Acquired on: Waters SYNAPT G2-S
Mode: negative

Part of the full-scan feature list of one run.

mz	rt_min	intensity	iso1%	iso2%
296.930	1.24	7.2e2	-	-
327.084	1.32	9.3e2	-	-
245.092	1.32	6.9e2	-	-
186.930	1.32	6.0e2	-	-
123.009	1.32	5.7e2	-	-
151.001	1.32	4.2e2	-	-
332.960	1.32	4.0e2	-	-
289.056	1.38	1.7e3	-	-
267.096	1.38	1.2e3	-	-
121.029	1.38	4.2e2	-	-
169.013	1.38	3.8e2	-	-
235.074	1.38	3.7e2	-	-
107.050	1.38	2.5e2	-	-
166.013	1.46	1.6e3	-	-
229.070	1.46	1.2e3	-	-
290.088	1.46	9.4e2	-	-
190.012	1.46	8.9e2	-	-
152.072	1.46	8.0e2	-	-
280.993	1.46	7.3e2	-	-
242.066	1.46	5.7e2	-	-
282.059	1.46	5.5e2	-	-
160.998	1.46	5.0e2	-	-
330.091	1.46	4.7e2	-	-
250.038	1.46	4.1e2	-	-
335.050	1.46	3.1e2	-	-
202.018	1.51	1.5e3	-	-
200.010	1.51	4.7e2	-	-
112.986	1.51	4.1e2	-	-
232.998	1.51	3.3e2	-	-
163.062	1.57	1.4e3	-	-
184.061	1.57	7.2e2	-	-
387.053	1.57	6.7e2	-	-
145.931	1.57	6.2e2	-	-
451.107	1.65	1.7e3	-	-
305.053	1.65	1.2e3	-	-
441.078	1.65	7.4e2	-	-
317.051	1.71	1.7e3	-	-
246.043	1.71	1.6e3	-	-
203.997	1.71	1.2e3	-	-
174.956	1.71	8.9e2	-	-
221.001	1.71	6.3e2	-	-
141.019	1.79	1.5e3	-	-
188.093	1.79	1.1e3	-	-
397.135	1.79	1.0e3	-	-
421.009	1.79	8.7e2	-	-
154.050	1.79	8.1e2	-	-
202.072	1.79	7.5e2	-	-
175.061	1.85	1.7e3	-	-
356.092	1.85	1.4e3	-	-
377.107	1.85	8.4e2	-	-
264.090	1.93	1.4e3	-	-
481.094	1.93	1.2e3	-	-
429.102	1.99	1.7e3	-	-
233.102	1.99	1.7e3	-	-
405.138	1.99	1.6e3	-	-
246.008	1.99	1.6e3	-	-
124.016	1.99	1.5e3	-	-
317.086	1.99	1.4e3	-	-
355.063	1.99	1.3e3	-	-
157.014	1.99	9.5e2	-	-
333.027	2.05	1.6e3	-	-
234.991	2.05	1.4e3	-	-
443.117	2.05	9.7e2	-	-
103.004	2.05	9.6e2	-	-
180.066	2.05	9.6e2	-	-
209.043	2.13	1.7e3	-	-
337.054	2.19	1.5e3	-	-
437.106	2.19	1.4e3	-	-
345.117	2.27	1.6e3	-	-
114.028	2.27	1.2e3	-	-
320.117	2.33	1.6e3	-	-
381.139	2.33	8.8e2	-	-
329.160	2.41	1.6e3	-	-
285.007	2.41	1.3e3	-	-
209.082	2.41	1.2e3	-	-
299.022	2.41	1.1e3	-	-
333.062	2.41	9.3e2	-	-
461.165	2.41	6.9e2	-	-
331.175	2.41	6.8e2	-	-
219.064	2.47	1.2e3	-	-
441.137	2.47	1.0e3	-	-
473.201	2.47	9.4e2	-	-
439.123	2.61	1.7e3	-	-
427.159	2.61	1.4e3	-	-
391.160	2.61	1.4e3	-	-
245.139	2.61	1.3e3	-	-
393.176	2.61	1.2e3	-	-
431.227	2.61	1.1e3	-	-
475.217	2.61	7.6e2	-	-
409.112	2.67	1.1e3	-	-
195.102	2.67	1.1e3	-	-
283.117	2.67	1.1e3	-	-
463.217	2.67	9.3e2	-	-
461.201	2.67	7.2e2	-	-
319.139	2.67	6.4e2	-	-
416.164	2.75	1.7e3	-	-
471.148	2.75	7.4e2	-	-
465.137	2.75	6.1e2	-	-
407.190	2.81	1.1e3	-	-
477.102	2.81	9.3e2	-	-
